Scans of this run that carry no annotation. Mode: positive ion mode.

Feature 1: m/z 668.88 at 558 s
606.196[7%], 615.142[8%], 623.182[7%], 624.240[15%], 632.194[16%], 633.012[12%], 636.244[7%], 650.187[100%], 651.131[91%], 652.152[13%]

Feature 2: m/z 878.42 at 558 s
727.832[12%], 770.303[15%], 806.772[12%], 824.357[19%], 834.326[22%], 841.969[16%], 859.997[100%], 860.734[15%], 861.290[39%], 869.057[11%]

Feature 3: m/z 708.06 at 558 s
645.285[10%], 646.131[13%], 654.110[9%], 663.197[28%], 664.211[19%], 671.124[16%], 672.014[18%], 689.279[83%], 690.210[100%], 691.268[9%]

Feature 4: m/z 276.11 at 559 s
213.212[16%], 216.090[7%], 230.102[20%], 232.135[12%], 234.137[5%], 240.144[7%], 248.166[6%], 257.126[8%], 258.132[100%], 259.046[29%]

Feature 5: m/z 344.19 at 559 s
148.038[100%], 243.063[15%], 284.010[4%], 298.067[7%], 300.235[4%], 308.137[7%], 326.112[49%], 326.987[12%]

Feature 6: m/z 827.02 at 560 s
744.393[22%], 765.436[27%], 767.326[18%], 782.505[20%], 783.320[18%], 790.292[31%], 799.590[17%], 807.771[20%], 808.300[78%], 809.114[100%]

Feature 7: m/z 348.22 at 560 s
205.020[13%], 288.223[7%], 302.163[23%], 303.051[7%], 304.180[14%], 305.175[8%], 312.106[11%], 316.167[10%], 330.114[100%], 331.146[41%]

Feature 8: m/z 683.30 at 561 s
621.321[14%], 637.376[13%], 638.049[11%], 639.235[28%], 646.442[9%], 647.218[31%], 652.247[8%], 664.467[45%], 665.218[100%], 666.244[33%]

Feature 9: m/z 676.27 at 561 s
630.066[10%], 631.469[12%], 632.209[14%], 640.195[16%], 641.037[7%], 653.502[9%], 657.205[27%], 658.146[100%], 659.303[20%], 666.879[11%]

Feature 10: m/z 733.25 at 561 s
653.032[15%], 671.355[6%], 683.025[6%], 687.442[6%], 689.314[10%], 701.093[6%], 709.919[10%], 714.502[22%], 715.121[100%], 716.108[15%]

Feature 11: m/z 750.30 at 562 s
688.380[8%], 700.442[5%], 706.265[28%], 714.266[12%], 731.241[4%], 732.203[100%], 733.451[10%], 740.500[6%]

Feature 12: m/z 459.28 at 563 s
133.013[11%], 177.069[20%], 221.060[9%], 371.270[15%], 414.077[9%], 415.186[26%], 423.014[12%], 440.299[31%], 441.160[100%], 442.195[51%]

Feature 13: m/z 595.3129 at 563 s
533.328[7%], 535.255[7%], 548.915[6%], 550.176[6%], 551.236[17%], 552.097[5%], 559.101[20%], 576.341[12%], 577.196[99%], 578.186[100%]

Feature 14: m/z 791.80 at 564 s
349.070[7%], 415.339[7%], 555.299[11%], 729.401[8%], 731.533[8%], 747.291[30%], 755.116[24%], 773.165[100%], 774.232[51%], 780.480[9%]

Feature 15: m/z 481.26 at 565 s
435.070[2%], 436.220[3%], 437.194[3%], 438.250[2%], 444.230[2%], 445.049[3%], 462.264[8%], 463.189[21%], 464.131[9%], 481.266[100%]

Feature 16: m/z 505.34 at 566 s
416.272[5%], 441.140[8%], 443.268[5%], 459.099[38%], 460.148[100%], 461.150[14%], 469.041[17%], 487.084[91%], 488.169[27%], 495.859[7%]

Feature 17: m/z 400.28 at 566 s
172.057[21%], 201.126[9%], 229.100[36%], 260.228[29%], 354.094[12%], 356.212[15%], 364.100[13%], 368.144[7%], 382.137[100%], 383.035[40%]

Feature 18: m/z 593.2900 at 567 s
217.145[14%], 218.114[12%], 398.190[20%], 531.137[13%], 547.129[8%], 549.339[11%], 557.081[10%], 574.170[7%], 575.114[100%], 576.115[46%]

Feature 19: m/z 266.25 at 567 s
178.080[4%], 220.076[11%], 221.058[5%], 222.055[15%], 224.144[5%], 230.127[5%], 234.113[6%], 238.106[8%], 248.087[100%], 249.155[11%]

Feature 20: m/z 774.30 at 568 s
702.618[6%], 711.942[9%], 720.294[7%], 730.186[17%], 738.196[11%], 742.207[10%], 755.301[11%], 756.155[100%], 761.685[9%], 764.666[8%]

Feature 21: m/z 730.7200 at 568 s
650.238[6%], 668.207[5%], 669.377[6%], 684.041[6%], 686.426[12%], 694.282[16%], 694.958[6%], 712.219[100%], 713.207[37%], 721.306[5%]

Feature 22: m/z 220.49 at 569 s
161.076[7%], 175.221[8%], 176.143[12%], 177.093[8%], 178.035[13%], 179.172[8%], 192.215[12%], 193.067[16%], 202.027[100%], 203.104[43%]

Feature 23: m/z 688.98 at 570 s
626.168[13%], 642.817[10%], 644.195[35%], 645.199[36%], 652.147[9%], 653.233[36%], 670.185[100%], 671.063[100%], 672.115[18%], 680.028[10%]

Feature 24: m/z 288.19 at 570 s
134.003[5%], 198.028[5%], 200.086[21%], 214.125[5%], 242.202[57%], 243.102[8%], 244.067[7%], 260.092[8%], 270.109[100%], 271.186[12%]

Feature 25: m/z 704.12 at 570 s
641.810[14%], 644.285[7%], 659.331[13%], 660.265[27%], 668.097[22%], 668.863[8%], 685.202[52%], 686.135[100%], 686.943[20%], 694.896[14%]

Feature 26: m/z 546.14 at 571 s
500.098[6%], 501.234[6%], 502.275[8%], 510.188[13%], 527.226[20%], 528.125[100%], 529.105[13%]

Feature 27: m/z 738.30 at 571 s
676.093[12%], 684.461[6%], 694.037[22%], 695.011[15%], 702.083[9%], 702.822[7%], 706.417[8%], 720.121[100%], 720.857[22%], 721.585[9%]

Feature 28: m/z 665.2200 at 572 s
603.307[10%], 611.174[9%], 619.297[8%], 620.289[14%], 621.260[15%], 629.054[23%], 633.218[7%], 646.287[35%], 647.184[100%], 647.998[9%]

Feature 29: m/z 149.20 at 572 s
87.944[4%], 93.024[57%], 103.004[19%], 106.870[53%], 107.964[56%], 112.984[8%], 121.017[100%], 130.854[93%], 132.086[10%]

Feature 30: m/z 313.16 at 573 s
148.036[5%], 148.999[12%], 166.031[31%], 267.084[4%], 269.090[4%], 295.081[27%], 296.137[100%]

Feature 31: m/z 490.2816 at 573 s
428.097[8%], 445.142[8%], 446.157[17%], 447.120[7%], 454.115[15%], 455.033[14%], 471.182[9%], 472.126[77%], 473.138[100%], 480.940[6%]

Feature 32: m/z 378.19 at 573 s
332.046[6%], 334.200[6%], 342.082[5%], 359.122[12%], 360.175[100%], 361.105[21%]

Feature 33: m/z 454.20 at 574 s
220.167[17%], 334.195[16%], 392.180[100%], 393.198[21%], 410.230[50%], 411.184[12%], 418.135[23%], 435.212[23%], 436.204[78%], 437.167[15%]

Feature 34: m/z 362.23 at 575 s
286.188[10%], 300.073[8%], 302.091[9%], 302.958[8%], 316.092[15%], 316.980[7%], 318.132[15%], 326.154[11%], 344.090[100%], 345.017[39%]

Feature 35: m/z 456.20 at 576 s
220.134[19%], 393.175[31%], 394.214[100%], 395.151[21%], 411.217[19%], 412.168[47%], 418.259[14%], 437.239[25%], 438.208[66%], 439.264[18%]

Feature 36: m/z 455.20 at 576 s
220.136[32%], 392.157[100%], 393.169[46%], 394.152[62%], 410.190[46%], 412.241[29%], 418.182[24%], 436.249[34%], 437.078[57%], 438.178[22%]

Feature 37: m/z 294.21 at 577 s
199.080[13%], 213.106[16%], 231.066[24%], 241.076[21%], 248.060[18%], 249.168[20%], 258.155[69%], 259.167[100%], 276.131[76%], 277.048[25%]

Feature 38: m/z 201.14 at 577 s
141.054[3%], 145.056[11%], 146.063[3%], 159.035[19%], 160.083[4%], 173.017[6%], 182.946[12%], 184.100[3%], 186.079[5%], 201.139[100%]

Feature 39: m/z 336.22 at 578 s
272.213[13%], 290.231[14%], 292.184[5%], 300.205[12%], 318.161[100%], 319.143[9%]

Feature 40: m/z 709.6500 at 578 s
645.077[8%], 647.281[10%], 649.236[11%], 665.224[36%], 666.121[8%], 673.285[33%], 674.357[15%], 677.142[8%], 691.219[100%], 692.215[82%]

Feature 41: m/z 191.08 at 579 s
131.084[14%], 148.070[8%], 149.053[5%], 149.971[19%], 163.083[9%], 172.956[100%], 174.095[5%]

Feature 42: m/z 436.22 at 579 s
125.970[17%], 168.005[9%], 169.980[30%], 363.126[81%], 375.248[14%], 392.171[18%], 400.222[9%], 417.282[15%], 418.157[100%], 419.103[24%]

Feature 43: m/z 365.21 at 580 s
147.026[11%], 187.066[11%], 231.063[34%], 281.129[49%], 282.167[9%], 319.101[11%], 320.199[10%], 321.245[58%], 347.085[100%], 348.118[33%]

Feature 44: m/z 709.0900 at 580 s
646.318[11%], 647.287[11%], 664.311[18%], 665.283[19%], 672.321[10%], 673.203[19%], 673.965[10%], 690.330[87%], 691.212[100%], 699.279[10%]

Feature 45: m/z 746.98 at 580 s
674.056[11%], 683.254[10%], 685.101[11%], 700.871[12%], 702.364[38%], 710.082[20%], 711.063[11%], 728.052[97%], 729.081[100%], 737.652[11%]

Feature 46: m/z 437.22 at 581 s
125.967[14%], 170.012[30%], 363.106[30%], 364.071[40%], 376.196[21%], 393.170[14%], 401.219[18%], 418.145[23%], 419.076[100%], 420.180[33%]

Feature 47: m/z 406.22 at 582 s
344.095[5%], 360.080[5%], 362.256[100%], 370.106[7%], 388.147[47%], 389.161[13%]

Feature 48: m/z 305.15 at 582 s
205.063[95%], 245.254[8%], 259.042[24%], 260.044[7%], 261.003[17%], 275.127[17%], 277.152[8%], 286.152[15%], 287.030[100%], 288.045[17%]

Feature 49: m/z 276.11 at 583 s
188.224[5%], 207.127[6%], 216.052[5%], 230.150[18%], 232.148[11%], 244.152[6%], 248.185[5%], 257.230[8%], 258.163[100%], 259.024[9%]

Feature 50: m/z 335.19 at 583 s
271.146[5%], 275.072[7%], 289.005[11%], 290.263[5%], 291.066[8%], 298.989[8%], 303.208[5%], 316.221[13%], 317.094[100%], 318.020[16%]

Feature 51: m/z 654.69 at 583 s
593.210[10%], 601.043[6%], 610.258[21%], 611.216[17%], 618.120[19%], 619.049[13%], 623.346[10%], 636.169[100%], 637.251[77%], 645.316[9%]

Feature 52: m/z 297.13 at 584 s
236.129[14%], 237.142[12%], 251.050[11%], 253.159[10%], 261.131[12%], 264.988[7%], 269.192[8%], 278.142[37%], 279.053[100%], 280.140[19%]

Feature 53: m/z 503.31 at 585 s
176.988[16%], 221.050[8%], 265.089[10%], 353.085[9%], 415.223[13%], 441.197[9%], 457.147[9%], 459.134[28%], 485.080[100%], 486.052[34%]

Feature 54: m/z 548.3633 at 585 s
177.112[5%], 415.283[4%], 459.237[5%], 485.080[5%], 503.211[100%], 504.211[6%], 512.198[7%], 530.100[36%], 531.121[12%]

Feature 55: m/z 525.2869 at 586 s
463.143[8%], 479.157[8%], 480.183[6%], 481.278[21%], 489.104[21%], 490.126[8%], 506.293[10%], 507.097[100%], 508.222[39%], 516.047[11%]

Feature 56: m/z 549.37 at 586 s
415.093[5%], 459.172[5%], 503.258[100%], 504.183[42%], 505.240[4%], 513.151[5%], 531.174[28%], 532.201[10%]

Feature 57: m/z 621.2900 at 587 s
245.109[6%], 304.035[9%], 426.212[19%], 500.213[9%], 559.137[10%], 577.258[6%], 585.037[14%], 586.167[5%], 603.188[100%], 604.181[25%]

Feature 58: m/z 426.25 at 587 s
364.285[14%], 380.209[7%], 382.270[13%], 383.202[5%], 390.187[14%], 391.148[6%], 398.051[5%], 408.191[100%], 409.158[22%]

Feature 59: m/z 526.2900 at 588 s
464.126[8%], 465.114[6%], 480.227[6%], 482.181[17%], 490.227[15%], 491.130[7%], 494.264[6%], 508.121[100%], 509.123[36%], 517.070[6%]

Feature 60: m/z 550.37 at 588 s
488.234[13%], 503.068[13%], 504.221[100%], 505.152[45%], 506.122[16%], 514.124[20%], 515.052[12%], 518.160[6%], 532.037[94%], 533.209[56%]

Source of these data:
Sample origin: Ircinia campana
Acquired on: 7T LTQ FT Ultra, Thermo Fisher Scientific
Sample: method: reverse phase LC, positive ESI, FT-ICR; setting: near-shore hard bottom reef; treatment: inhalant reef water; material: seawater dissolved organic matter extract
Data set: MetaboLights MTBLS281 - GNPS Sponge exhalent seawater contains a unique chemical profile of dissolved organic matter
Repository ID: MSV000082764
